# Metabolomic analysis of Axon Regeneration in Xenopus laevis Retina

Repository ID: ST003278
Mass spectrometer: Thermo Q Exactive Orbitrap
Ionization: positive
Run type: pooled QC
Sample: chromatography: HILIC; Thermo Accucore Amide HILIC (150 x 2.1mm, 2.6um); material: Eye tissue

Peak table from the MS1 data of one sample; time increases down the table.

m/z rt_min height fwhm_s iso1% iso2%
166.143 2.84 8.1e4 69 - -
405.052 2.84 6.0e4 12 - -
521.335 2.84 5.9e4 8 - -
424.362 2.84 5.7e4 9 - -
709.491 2.84 5.7e4 13 - -
183.100 2.86 1.2e5 15 - -
210.135 2.86 1.2e5 29 - -
91.862 2.86 1.1e5 9 - -
106.053 2.88 8.9e4 130 - -
113.071 2.88 6.3e4 23 - -
128.107 2.88 5.7e4 21 - -
132.102 2.91 4.6e5 24 - -
159.027 2.91 4.1e5 15 - -
118.086 2.91 2.8e5 45 - -
366.291 2.91 2.5e5 26 22 -
320.294 2.91 2.5e5 37 - -
664.462 2.91 2.1e5 42 - -
362.304 2.91 1.7e5 12 - -
314.341 2.91 1.7e5 17 - -
83.053 2.91 1.5e5 15 - -
738.505 2.91 1.5e5 17 - -
200.237 2.91 1.5e5 40 - -
111.055 2.91 1.5e5 37 - -
214.252 2.91 1.4e5 19 - -
272.294 2.91 1.4e5 50 - -
332.271 2.91 1.3e5 8 - -
241.169 2.91 1.3e5 18 - -
218.190 2.91 1.2e5 14 - -
226.159 2.91 1.2e5 9 - -
767.541 2.91 1.2e5 15 - -
314.324 2.91 1.1e5 46 - -
327.381 2.91 1.1e5 38 - -
389.300 2.91 1.1e5 24 - -
310.221 2.91 1.0e5 27 - -
344.242 2.91 1.0e5 36 - -
200.200 2.91 1.0e5 13 - -
71.082 2.91 9.8e4 37 - -
389.244 2.91 9.4e4 12 - -
234.204 2.91 9.4e4 52 - -
763.508 2.91 8.9e4 18 - -
